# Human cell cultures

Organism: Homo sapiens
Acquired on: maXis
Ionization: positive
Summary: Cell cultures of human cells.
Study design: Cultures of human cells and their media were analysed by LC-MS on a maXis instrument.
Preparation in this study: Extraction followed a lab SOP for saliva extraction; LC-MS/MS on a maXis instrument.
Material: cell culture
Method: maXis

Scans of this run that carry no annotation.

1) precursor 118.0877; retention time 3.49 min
high (over 50%) at m/z 118.089.
low (up to 15%) at m/z 114.951.

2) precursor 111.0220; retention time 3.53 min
high (over 50%) at m/z 87.004; 88.023; 98.012; 97.011.
mid (15 to 50%) at m/z 79.997; 79.020; 89.005; 97.028; 100.011; 102.876.

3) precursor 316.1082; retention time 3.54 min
high (over 50%) at m/z 243.053; 316.107; 271.054.
mid (15 to 50%) at m/z 201.050; 183.985.
low (up to 15%) at m/z 219.065; 272.055; 297.185; 238.258; 217.879; 273.052; 275.031; 272.035; 281.900.

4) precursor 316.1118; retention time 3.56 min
high (over 50%) at m/z 243.060; 316.114.
mid (15 to 50%) at m/z 271.051; 219.061; 135.079; 279.244; 201.048; 244.064; 211.027.
low (up to 15%) at m/z 245.086; 269.142; 296.886; 271.085; 111.041; 242.118; 272.058.

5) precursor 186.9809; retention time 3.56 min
high (over 50%) at m/z 127.093; 181.131; 163.126; 164.120; 181.959; 161.946.
mid (15 to 50%) at m/z 124.135; 169.095.
low (up to 15%) at m/z 130.972.

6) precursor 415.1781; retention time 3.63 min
high (over 50%) at m/z 269.072; 325.054; 370.120; 168.063; 415.181.
mid (15 to 50%) at m/z 371.129; 140.068; 246.122; 409.490.
low (up to 15%) at m/z 326.072; 270.087; 338.220; 143.114; 305.851; 185.119; 365.858; 412.210; 201.041.

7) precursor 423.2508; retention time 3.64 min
high (over 50%) at m/z 363.220.
mid (15 to 50%) at m/z 364.199; 385.204.
low (up to 15%) at m/z 345.212; 251.154; 137.101; 291.177; 195.113; 327.195; 225.164; 421.241; 309.173; 201.126; 365.214; 387.797; 269.197; 379.720; 307.200.

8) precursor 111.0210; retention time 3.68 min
high (over 50%) at m/z 89.001; 97.008; 109.016; 97.029.
mid (15 to 50%) at m/z 100.950.

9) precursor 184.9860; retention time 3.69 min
high (over 50%) at m/z 163.111; 114.958; 161.954.
mid (15 to 50%) at m/z 143.966; 161.970; 140.994; 99.977; 166.095; 116.940; 124.093; 144.001; 149.113; 117.980; 116.977; 115.966; 161.910.
low (up to 15%) at m/z 181.097.

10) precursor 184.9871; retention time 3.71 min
high (over 50%) at m/z 163.114; 143.958; 161.971.
mid (15 to 50%) at m/z 141.000; 179.979; 115.962; 173.985; 181.117; 125.969; 142.956.
low (up to 15%) at m/z 162.966; 114.966; 167.081; 113.130; 153.961; 145.926; 161.108; 159.971.

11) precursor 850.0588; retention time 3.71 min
high (over 50%) at m/z 807.987.
low (up to 15%) at m/z 579.162; 675.967; 809.023; 806.180; 213.089; 778.455; 439.176; 808.986; 328.954; 324.920; 655.960; 193.079; 315.149; 320.172; 397.685; 841.464; 276.087.

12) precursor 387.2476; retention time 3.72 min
high (over 50%) at m/z 325.209.
mid (15 to 50%) at m/z 220.166; 106.048; 326.215; 387.249; 177.160.
low (up to 15%) at m/z 369.240; 366.822; 95.086; 109.059; 228.820; 81.071; 240.094; 121.104; 369.076; 282.197; 297.152; 306.173.

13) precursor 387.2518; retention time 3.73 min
high (over 50%) at m/z 325.214; 220.167.
mid (15 to 50%) at m/z 387.247; 326.217; 326.188.
low (up to 15%) at m/z 369.245; 177.166; 385.291; 123.120; 202.097; 291.201; 106.042; 203.135; 221.168; 307.196; 190.935; 228.128; 292.914.

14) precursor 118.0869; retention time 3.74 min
high (over 50%) at m/z 118.088.
low (up to 15%) at m/z 112.229.

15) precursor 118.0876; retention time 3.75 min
high (over 50%) at m/z 118.088.
mid (15 to 50%) at m/z 100.933.

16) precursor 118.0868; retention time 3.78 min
high (over 50%) at m/z 118.086.
mid (15 to 50%) at m/z 91.031.

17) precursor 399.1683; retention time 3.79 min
high (over 50%) at m/z 399.165.
mid (15 to 50%) at m/z 377.972.
low (up to 15%) at m/z 176.867; 349.865; 99.041; 239.068; 351.843; 379.978; 373.830; 211.145; 331.950; 356.075; 378.015; 368.010; 96.092; 386.857; 175.900; 381.114.

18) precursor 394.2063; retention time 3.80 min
high (over 50%) at m/z 187.096; 249.129.
mid (15 to 50%) at m/z 173.073; 218.103; 143.071; 325.751; 369.196; 273.892; 258.164; 329.041; 378.168; 257.931; 285.947.
low (up to 15%) at m/z 302.205; 293.181; 336.135; 391.879; 335.280.

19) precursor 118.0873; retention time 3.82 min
high (over 50%) at m/z 118.087.
mid (15 to 50%) at m/z 118.068.

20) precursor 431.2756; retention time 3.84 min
high (over 50%) at m/z 325.211.
mid (15 to 50%) at m/z 369.230; 220.173; 431.275; 326.217; 107.076; 370.253.
low (up to 15%) at m/z 258.185; 177.164; 409.032; 349.169; 414.255; 220.892; 312.963; 371.243; 121.111; 413.228; 428.452.

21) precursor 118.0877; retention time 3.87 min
high (over 50%) at m/z 118.086.
mid (15 to 50%) at m/z 118.123.

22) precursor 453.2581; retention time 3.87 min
high (over 50%) at m/z 453.252.
mid (15 to 50%) at m/z 165.983.
low (up to 15%) at m/z 380.998; 364.036; 446.984; 445.104; 229.057; 393.805; 265.878; 364.324; 429.039; 433.206; 237.106; 322.206; 391.901.

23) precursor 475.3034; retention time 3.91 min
high (over 50%) at m/z 369.238; 107.071.
mid (15 to 50%) at m/z 370.248.
low (up to 15%) at m/z 233.071; 462.525; 334.804; 241.137; 413.258; 441.801; 436.444; 205.081; 377.047; 112.072; 472.838; 198.065; 414.975; 369.196; 187.106.

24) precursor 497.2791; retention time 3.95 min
high (over 50%) at m/z 497.281.
low (up to 15%) at m/z 483.269; 412.806; 222.909; 430.021; 111.060; 133.972; 430.842; 410.447; 347.813; 471.860; 437.990; 391.206.

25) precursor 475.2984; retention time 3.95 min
high (over 50%) at m/z 475.302.
mid (15 to 50%) at m/z 369.235; 185.118; 473.236; 305.912; 107.073; 325.031; 370.239; 419.796; 250.821; 312.768; 398.007.
low (up to 15%) at m/z 255.076; 424.747; 451.050; 366.697; 447.677; 358.942.

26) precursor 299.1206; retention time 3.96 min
high (over 50%) at m/z 299.119.
mid (15 to 50%) at m/z 201.047; 219.057.
low (up to 15%) at m/z 202.056; 81.072; 173.052; 205.988; 254.846; 99.082; 215.900; 195.139; 256.931; 153.058; 201.094; 113.057; 113.979; 221.071; 258.891.

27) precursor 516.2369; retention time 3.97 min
high (over 50%) at m/z 380.118; 516.237.
mid (15 to 50%) at m/z 252.067; 251.068; 234.055; 137.134; 381.117; 131.017; 317.071; 317.127; 514.275; 345.118; 289.064.
low (up to 15%) at m/z 130.057; 455.456; 335.177; 423.890; 459.099.

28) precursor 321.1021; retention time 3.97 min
high (over 50%) at m/z 321.105.
low (up to 15%) at m/z 281.873; 122.105; 160.093; 210.944; 250.985; 280.046; 204.928.

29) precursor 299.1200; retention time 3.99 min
high (over 50%) at m/z 299.119.
mid (15 to 50%) at m/z 201.047; 219.055.
low (up to 15%) at m/z 202.054; 251.908; 262.019; 203.060; 296.753; 201.133; 143.071; 173.119; 202.872; 132.970; 136.921; 213.023; 274.096; 273.176; 240.124.

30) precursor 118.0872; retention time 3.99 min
high (over 50%) at m/z 118.090.
low (up to 15%) at m/z 100.059.

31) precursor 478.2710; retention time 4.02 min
high (over 50%) at m/z 284.054; 341.776; 97.066; 393.878; 129.053.
mid (15 to 50%) at m/z 102.944; 303.886; 430.785; 397.880; 433.196; 402.926.
low (up to 15%) at m/z 401.051; 129.081.

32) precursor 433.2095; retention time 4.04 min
high (over 50%) at m/z 155.076; 389.856; 217.110.
mid (15 to 50%) at m/z 347.238; 218.108; 208.917; 372.176; 222.126; 369.857; 329.191; 330.817; 219.891; 345.150; 431.263; 269.044; 112.047; 316.761; 321.940.

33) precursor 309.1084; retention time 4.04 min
high (over 50%) at m/z 203.062.
low (up to 15%) at m/z 204.069; 167.083; 181.060; 309.106; 121.107; 79.053; 273.181; 245.091; 143.026; 160.061; 239.913; 175.063; 201.033; 291.090; 117.090; 115.959; 107.048.

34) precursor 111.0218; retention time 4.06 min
high (over 50%) at m/z 109.023.
mid (15 to 50%) at m/z 79.019; 91.032; 102.035; 96.010; 99.022.
low (up to 15%) at m/z 109.141.

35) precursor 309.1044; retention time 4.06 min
high (over 50%) at m/z 203.068.
mid (15 to 50%) at m/z 204.065; 167.085; 204.995; 291.041; 253.933; 202.103; 271.164; 157.026; 307.103; 293.204; 219.139.
low (up to 15%) at m/z 291.088; 115.073.

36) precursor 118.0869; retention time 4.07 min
high (over 50%) at m/z 118.088.
low (up to 15%) at m/z 100.113.

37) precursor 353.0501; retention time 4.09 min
high (over 50%) at m/z 353.047.
mid (15 to 50%) at m/z 271.069; 255.077; 351.164; 272.076; 273.097; 351.182; 225.140; 262.969; 305.076; 226.064; 271.022; 346.819.
low (up to 15%) at m/z 250.888; 209.116; 290.796; 333.823; 242.049.

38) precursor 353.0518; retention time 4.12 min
high (over 50%) at m/z 353.047.
mid (15 to 50%) at m/z 251.076; 271.079; 273.070; 173.078; 242.985.
low (up to 15%) at m/z 289.098; 251.298.

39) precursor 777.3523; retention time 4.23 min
high (over 50%) at m/z 777.358.
mid (15 to 50%) at m/z 103.056; 706.916; 718.257; 183.148; 727.360; 732.890; 244.990; 338.224; 739.794; 203.081; 166.088; 646.759; 712.186; 737.764; 324.125.
low (up to 15%) at m/z 477.177; 210.092.

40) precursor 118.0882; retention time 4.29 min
high (over 50%) at m/z 118.089.
mid (15 to 50%) at m/z 117.968; 118.123.
low (up to 15%) at m/z 117.939.

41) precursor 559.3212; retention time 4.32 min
high (over 50%) at m/z 325.217; 326.220; 217.108.
mid (15 to 50%) at m/z 220.169; 559.323; 261.131; 369.243; 125.033; 327.222; 210.020; 431.278; 498.936; 541.321; 111.040; 482.848; 173.076; 235.122; 245.116.

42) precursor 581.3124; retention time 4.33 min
high (over 50%) at m/z 581.305.
mid (15 to 50%) at m/z 507.332; 348.873; 155.074; 218.170; 479.816; 262.025; 304.751; 397.175; 507.710.
low (up to 15%) at m/z 322.924; 553.753; 388.790; 484.861; 343.792; 484.743; 242.861; 457.890.

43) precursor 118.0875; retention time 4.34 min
high (over 50%) at m/z 118.086.
low (up to 15%) at m/z 117.960.

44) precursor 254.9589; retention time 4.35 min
high (over 50%) at m/z 195.137.
mid (15 to 50%) at m/z 213.928; 231.944; 115.958; 243.941; 237.151; 201.931; 195.176; 249.913; 236.933.
low (up to 15%) at m/z 230.904; 85.103; 223.885; 191.135; 153.100; 134.146.

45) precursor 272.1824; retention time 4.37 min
high (over 50%) at m/z 255.155; 193.162.
mid (15 to 50%) at m/z 139.069; 160.085; 195.124; 256.104; 132.107; 245.937; 195.865; 248.873; 195.146; 210.895.
low (up to 15%) at m/z 196.145; 248.937.

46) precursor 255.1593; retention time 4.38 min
high (over 50%) at m/z 195.140; 255.162.
mid (15 to 50%) at m/z 251.905; 193.163; 233.877.
low (up to 15%) at m/z 233.916; 233.959; 196.148; 137.983; 197.148; 237.154; 195.114; 152.153; 213.882; 230.194.

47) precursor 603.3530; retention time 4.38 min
high (over 50%) at m/z 217.108; 369.241; 497.283.
mid (15 to 50%) at m/z 343.697; 173.083; 235.122; 507.732; 519.084; 307.204; 174.076; 584.022; 144.987; 406.857; 111.078; 173.055.
low (up to 15%) at m/z 413.279; 372.863; 384.790.

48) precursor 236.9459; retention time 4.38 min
high (over 50%) at m/z 178.117; 194.984; 213.933; 202.045; 179.133; 196.930; 136.920; 231.954.
mid (15 to 50%) at m/z 231.936.
low (up to 15%) at m/z 178.221.

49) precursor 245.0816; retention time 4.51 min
high (over 50%) at m/z 242.102; 233.098; 233.071.

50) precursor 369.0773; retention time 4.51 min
high (over 50%) at m/z 369.082; 261.023.
mid (15 to 50%) at m/z 149.025; 164.056; 329.378; 244.087; 285.824; 183.122; 244.058; 195.969; 318.908; 357.853; 262.023; 288.118.
low (up to 15%) at m/z 105.037; 331.270; 109.067; 113.060.

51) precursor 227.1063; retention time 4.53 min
high (over 50%) at m/z 227.109.
low (up to 15%) at m/z 185.988; 184.984; 179.991; 177.150; 135.112; 143.958; 186.982; 211.158.

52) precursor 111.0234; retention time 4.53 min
high (over 50%) at m/z 97.009; 98.007.

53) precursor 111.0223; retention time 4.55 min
high (over 50%) at m/z 97.016; 111.021.
mid (15 to 50%) at m/z 97.003; 88.008; 109.013; 88.017; 106.020; 98.010.
low (up to 15%) at m/z 86.049; 91.944.

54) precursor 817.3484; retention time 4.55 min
high (over 50%) at m/z 812.521; 617.463; 814.391; 657.990; 168.068; 535.764; 110.079; 811.527.
mid (15 to 50%) at m/z 636.758; 411.187; 120.088; 643.362; 353.186; 774.470; 207.148; 474.245; 490.180; 797.477.

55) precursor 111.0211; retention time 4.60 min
high (over 50%) at m/z 106.016; 100.013; 96.011; 87.006; 79.003; 111.019; 109.021.
mid (15 to 50%) at m/z 97.012.

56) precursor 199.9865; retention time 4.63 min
high (over 50%) at m/z 128.954; 158.958.
mid (15 to 50%) at m/z 176.971; 153.954; 199.987.
low (up to 15%) at m/z 160.032; 176.996.

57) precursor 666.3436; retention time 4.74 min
high (over 50%) at m/z 649.309; 173.081; 666.337; 217.103.
mid (15 to 50%) at m/z 650.320; 219.110; 633.245; 611.646; 261.130; 622.014; 498.118; 390.182; 441.134; 433.197; 605.309; 650.765; 651.319; 237.122.

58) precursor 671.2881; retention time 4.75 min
high (over 50%) at m/z 671.280.
mid (15 to 50%) at m/z 622.741.
low (up to 15%) at m/z 376.910; 164.903; 470.293; 553.168; 330.782; 271.129; 513.627; 241.019; 623.035; 367.206; 295.110; 668.319; 399.854; 446.800; 650.296; 343.988.

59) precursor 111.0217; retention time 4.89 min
high (over 50%) at m/z 109.018; 100.012.
mid (15 to 50%) at m/z 106.017; 97.009; 98.004; 79.015; 89.003.
low (up to 15%) at m/z 109.082.

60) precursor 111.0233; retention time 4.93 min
high (over 50%) at m/z 97.010; 88.004; 89.001; 98.009.
mid (15 to 50%) at m/z 96.009; 109.023; 100.015; 92.006; 87.001; 101.001; 106.018.
low (up to 15%) at m/z 99.945; 109.148.
